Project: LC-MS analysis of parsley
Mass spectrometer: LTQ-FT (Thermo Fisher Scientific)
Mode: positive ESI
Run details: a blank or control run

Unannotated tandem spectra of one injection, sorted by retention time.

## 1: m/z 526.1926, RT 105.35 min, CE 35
TOP (> 50 %) | 466.006,480.049,499.056,507.521,508.236,509.254,516.925
HIGH (20–50 %) | 397.896,401.180,436.065,454.213,467.143,470.199,471.564,482.038,484.665,485.560,490.232,494.039,497.556,502.997,510.797

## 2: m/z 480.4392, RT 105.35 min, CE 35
TOP (> 50 %) | 462.129,464.789
HIGH (20–50 %) | 389.892,433.706,437.020,439.232,452.127,453.107,471.093
MID (5–20 %) | 390.895,391.944,407.284,421.373,423.002,435.010,435.985,450.226,451.066,458.482,462.991,466.079,467.167

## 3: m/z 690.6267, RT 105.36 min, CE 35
TOP (> 50 %) | 577.216,672.398,673.347
HIGH (20–50 %) | 329.819,331.110,424.401,505.361,508.893,522.174,555.016,610.423,630.116,635.089,641.581,644.106,651.169,660.174,662.681,667.581,668.701,674.555,675.538

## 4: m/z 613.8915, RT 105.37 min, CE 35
TOP (> 50 %) | 410.159,466.240,596.206
HIGH (20–50 %) | 554.236,555.288,567.436,568.137,584.126,595.281
MID (5–20 %) | 427.358,465.383,511.067,521.717,541.579,552.903,571.895,577.854,582.442,583.260,586.519,590.247,599.944

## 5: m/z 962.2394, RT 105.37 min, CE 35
TOP (> 50 %) | 926.302
HIGH (20–50 %) | 420.098,451.987,913.412,934.166,943.504
MID (5–20 %) | 466.359,482.868,498.315,643.336,682.328,695.282,705.259,740.142,741.319,761.197,780.665,914.090,915.428,917.700,919.575,944.242

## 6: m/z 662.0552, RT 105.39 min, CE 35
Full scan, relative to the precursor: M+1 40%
TOP (> 50 %) | 516.004
HIGH (20–50 %) | 500.115,517.974
MID (5–20 %) | 413.962,416.132,428.198,430.163,469.956,499.497,501.903,591.608,615.757,625.621,643.289,643.972
LOW (≤ 5 %) | 362.102,426.021,442.141,455.847,600.897,620.354,652.383

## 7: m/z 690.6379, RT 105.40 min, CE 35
TOP (> 50 %) | 672.315
HIGH (20–50 %) | 295.906,379.691,467.139,530.716,599.794,601.259,602.350,614.458,628.364,644.176,658.071,660.552,667.349,673.266,674.186,675.180
MID (5–20 %) | 508.510,617.106,621.037,630.841,655.018

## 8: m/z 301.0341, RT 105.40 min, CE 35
TOP (> 50 %) | 273.082
MID (5–20 %) | 245.007,283.036
LOW (≤ 5 %) | 255.041,256.947,259.896,274.126

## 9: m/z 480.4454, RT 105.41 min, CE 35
TOP (> 50 %) | 438.947,462.003,462.907
HIGH (20–50 %) | 389.896,421.007,434.041,436.172,457.055,458.835,464.653,465.762,471.182
MID (5–20 %) | 353.135,403.037,406.929,407.842,422.135,424.887,434.950,440.116,448.180,451.422

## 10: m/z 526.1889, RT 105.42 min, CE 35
TOP (> 50 %) | 479.708,497.997,508.213,509.144
HIGH (20–50 %) | 314.690,404.460,437.975,466.028,467.173,480.696,481.710,483.700,499.109,502.948,507.290,510.785
MID (5–20 %) | 470.257,490.118,493.481,494.833,496.138,516.686

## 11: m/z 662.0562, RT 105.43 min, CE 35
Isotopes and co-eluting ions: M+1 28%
TOP (> 50 %) | 515.970
HIGH (20–50 %) | 500.022,518.022
MID (5–20 %) | 414.047,416.119,442.081,469.780,497.954,499.349,601.591,615.875,625.860,637.881,643.298,644.249
LOW (≤ 5 %) | 361.947,402.007,440.107,580.381,617.563,631.622,649.099

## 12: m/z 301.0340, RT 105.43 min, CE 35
TOP (> 50 %) | 273.037
HIGH (20–50 %) | 244.980
MID (5–20 %) | 283.029
LOW (≤ 5 %) | 217.002,255.148,256.997,259.961,274.134

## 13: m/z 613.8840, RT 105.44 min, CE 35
TOP (> 50 %) | 595.439,596.227
HIGH (20–50 %) | 410.137,466.273,503.224,531.997,550.279,553.879,575.647
MID (5–20 %) | 441.502,459.228,463.447,465.450,537.173,541.053,542.300,544.239,567.657,570.316,583.498,598.514,601.392
